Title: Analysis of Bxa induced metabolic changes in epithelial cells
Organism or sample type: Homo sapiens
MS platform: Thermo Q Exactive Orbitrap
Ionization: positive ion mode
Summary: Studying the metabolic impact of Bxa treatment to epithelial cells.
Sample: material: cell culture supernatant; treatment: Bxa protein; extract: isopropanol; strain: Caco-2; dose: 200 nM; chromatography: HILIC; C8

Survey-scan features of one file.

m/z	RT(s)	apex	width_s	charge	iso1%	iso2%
765.181	360	2.3e4	2	1	25	-
457.090	360	7.3e4	4	1	16	40
383.197	360	2.6e4	3	1	26	-
372.348	360	8.6e4	3	1	25	-
433.020	360	7.2e4	3	-	-	-
615.456	360	3.5e4	3	2	64	-
365.117	360	2.2e4	3	-	-	-
526.086	360	2.2e4	3	-	-	-
435.018	360	1.9e4	3	-	-	-
775.136	360	1.7e4	2	-	-	-
199.085	361	9.1e4	5	1	9	-
316.333	361	2.1e4	3	-	-	-
138.066	361	1.1e5	4	-	-	-
260.009	361	9.7e4	5	1	8	43
365.119	361	3.7e4	4	-	-	-
365.087	361	1.8e4	10	-	-	-
339.207	361	7.0e4	4	1	26	-
388.182	362	1.3e5	2	1	12	-
204.087	362	4.5e4	2	-	-	-
336.217	362	4.5e4	3	1	25	-
288.119	362	2.0e4	4	-	-	-
208.170	363	2.5e4	4	-	-	-
365.119	363	3.3e4	4	-	-	-
294.003	363	2.4e4	6	-	-	-
370.202	363	1.8e4	3	-	-	-
204.087	364	9.0e4	2	-	-	-
131.162	364	7.7e4	1	-	-	-
494.812	364	4.9e4	2	-	-	-
360.133	364	4.3e4	5	-	-	-
202.180	364	3.0e4	6	-	-	-
188.152	364	2.0e4	4	-	-	-
199.101	364	4.6e4	7	-	-	-
356.116	364	2.5e4	8	-	-	-
221.095	365	8.5e4	4	1	11	-
432.172	365	1.8e4	7	-	-	-
494.812	365	4.2e4	3	-	-	-
89.507	365	3.5e4	2	-	-	-
115.039	365	2.9e4	7	-	-	-
186.076	365	2.5e4	6	-	-	-
173.453	365	2.1e4	7	-	-	-
204.087	365	1.1e5	2	-	-	-
181.071	365	4.5e4	7	-	-	-
505.177	365	3.8e4	5	1	26	-
414.046	365	2.6e4	4	-	-	-
277.092	366	1.4e5	6	-	-	-
347.095	366	1.1e5	5	1	13	-
509.148	366	8.9e4	5	1	18	-
504.193	366	6.1e4	5	1	20	-
160.043	366	5.8e4	9	-	-	-
685.240	366	4.2e4	6	1	33	-
689.212	366	3.7e4	7	-	-	-
90.038	366	3.0e4	6	-	-	-
487.166	366	2.7e4	5	-	-	-
272.085	366	2.0e4	6	-	-	-
253.071	366	5.6e4	6	1	23	-
426.213	366	4.3e4	4	1	23	-
361.135	366	3.8e4	5	-	-	-
211.060	366	3.0e4	6	-	-	-
81.033	366	2.2e4	6	-	-	-
312.196	366	2.0e4	2	-	-	-
109.028	366	1.1e5	7	-	-	-
541.142	366	1.1e5	5	2	34	-
739.159	366	9.9e4	5	-	-	-
99.044	366	9.8e4	6	1	5	-
247.081	366	5.7e4	7	-	-	-
365.119	366	4.1e4	5	-	-	-
712.702	366	4.0e4	4	1	36	-
90.037	366	3.4e4	7	-	-	-
558.088	366	3.1e4	4	-	-	-
168.065	366	2.5e4	7	-	-	-
174.185	366	2.3e4	5	-	-	-
684.256	366	2.0e4	6	1	35	-
271.081	367	1.8e5	7	-	-	-
164.063	367	5.8e4	6	1	16	-
363.158	367	5.5e4	6	-	-	-
241.071	367	4.0e4	7	-	-	-
533.156	367	3.4e4	9	2	52	-
157.170	367	3.2e4	4	-	-	-
523.188	367	2.9e4	6	-	-	-
278.095	367	2.0e4	7	-	-	-
128.042	367	1.3e5	3	1	9	-
229.071	367	2.8e4	6	-	-	-
328.121	367	1.9e4	6	-	-	-
173.454	367	1.8e4	6	-	-	-
365.092	367	5.0e4	10	-	-	-
325.102	367	4.2e4	5	-	-	-
704.214	367	2.4e4	7	2	45	-
392.041	367	2.1e4	12	-	-	-
443.049	368	1.0e5	5	-	-	-
397.043	368	9.6e4	5	1	11	-
275.993	368	6.4e4	5	-	-	-
396.035	368	6.3e4	6	-	-	-
738.152	368	6.0e4	7	-	-	-
445.049	368	5.7e4	4	1	16	43
712.200	368	5.5e4	4	1	56	-
233.982	368	4.1e4	4	-	-	-
576.099	368	3.2e4	8	1	14	-
740.162	368	2.5e4	2	1	72	-
154.966	368	1.8e4	9	-	-	-
637.469	368	2.4e4	4	2	63	-
258.109	369	1.6e5	3	1	12	-
432.281	369	6.3e4	6	1	23	-
203.139	369	2.9e4	5	-	-	-
113.047	369	1.9e4	3	-	-	-
126.066	369	9.8e4	3	-	-	-
558.307	369	3.1e4	4	1	35	-
485.200	369	2.8e4	3	-	-	-
427.076	369	2.2e4	18	-	-	-
113.964	370	3.3e4	1	-	-	-
707.222	370	1.7e5	17	1	24	9
592.197	370	7.7e4	2	1	24	-
250.080	370	5.7e4	2	-	-	-
349.132	370	4.7e4	13	-	-	-
341.223	370	2.4e4	3	1	29	-
91.276	370	1.9e4	15	-	-	-
91.277	370	1.8e4	12	-	-	-
195.036	371	2.5e4	13	-	-	-
291.116	371	1.7e4	3	-	-	-
494.812	371	5.4e4	2	-	-	-
303.884	372	5.8e4	2	-	-	-
623.453	372	1.9e4	3	2	69	-
288.299	372	1.8e4	4	-	-	-
123.964	372	1.1e5	2	-	-	-
365.119	372	5.8e4	4	1	16	-
331.109	372	2.5e4	10	1	19	-
512.103	373	6.7e4	3	1	15	-
150.058	373	3.1e4	5	-	-	-
318.149	373	2.7e4	3	-	-	-
86.060	373	1.9e4	4	-	-	-
113.964	373	3.0e4	3	-	-	-
303.884	374	1.2e5	1	-	-	-
494.812	374	1.1e5	1	-	-	-
471.796	374	4.7e4	1	-	-	-
408.788	374	3.3e4	3	-	-	-
453.786	374	2.4e4	3	-	-	-
492.817	374	2.1e4	2	-	-	-
369.384	374	9.1e4	3	1	24	-
327.207	374	5.8e4	3	1	23	-
103.956	374	5.3e4	7	-	-	-
127.073	374	3.6e4	3	-	-	-
233.915	374	2.0e4	5	-	-	-
458.883	374	1.9e4	7	-	-	-
355.935	374	1.0e5	9	-	-	-
659.482	374	4.2e4	4	2	82	-
187.999	374	4.0e4	8	-	-	-
398.994	374	4.0e4	11	-	-	-
456.885	374	2.2e4	8	-	-	-
400.993	374	2.0e4	9	-	-	-
235.913	374	1.9e4	6	-	-	-
144.081	375	1.1e5	3	1	11	-
296.186	375	2.6e4	13	-	-	-
105.954	375	2.3e4	7	-	-	-
357.968	375	3.2e4	10	-	-	-
365.118	375	4.5e4	7	-	-	-
717.215	375	2.7e4	9	-	-	-
189.997	375	2.1e4	7	-	-	-
365.095	376	5.0e4	3	-	-	-
126.066	376	3.6e4	3	-	-	-
303.884	377	1.6e5	1	-	-	-
494.812	377	1.1e5	2	-	-	-
471.796	377	3.8e4	2	-	-	-
396.035	377	3.8e4	4	-	-	-
158.961	377	3.6e4	3	-	-	-
445.049	377	2.0e4	2	-	-	-
299.890	377	1.9e4	2	-	-	-
301.889	377	1.7e4	6	-	-	-
203.053	377	1.3e5	2	-	-	-
330.166	377	2.6e4	5	1	19	-
124.087	377	1.3e5	10	-	-	-
369.218	377	2.5e4	3	-	-	-
765.181	378	4.4e4	11	1	36	-
221.092	378	3.5e4	3	-	-	-
259.202	378	3.5e4	3	-	-	-
375.918	378	2.0e4	8	-	-	-
266.173	378	1.9e4	10	-	-	-
144.175	379	5.1e4	4	1	11	-
645.466	379	2.4e4	4	2	54	-
275.009	379	5.9e4	6	-	-	-
365.120	379	3.8e4	3	-	-	-
134.032	379	2.1e4	3	-	-	-
444.223	380	2.8e4	4	1	25	-
438.298	380	1.9e4	2	-	-	-
105.070	380	1.3e5	3	1	7	-
205.068	380	7.8e4	6	1	6	-
375.099	380	7.7e4	20	-	-	-
425.061	380	2.7e4	16	-	-	-
421.233	380	1.9e4	10	-	-	-
337.212	380	1.8e4	14	-	-	-
250.178	380	4.5e4	22	-	-	-
265.130	380	1.9e4	4	-	-	-
113.964	381	3.2e4	4	-	-	-
423.064	381	8.7e4	17	-	-	-
681.495	381	4.1e4	4	2	91	-
355.202	381	3.2e4	3	1	24	-
245.075	381	2.1e4	3	-	-	-
158.027	382	9.0e4	12	-	-	-
182.985	382	7.1e4	3	-	-	-
284.165	382	4.1e4	3	-	-	-
482.324	382	1.7e4	3	-	-	-
523.855	383	3.3e4	20	-	-	-
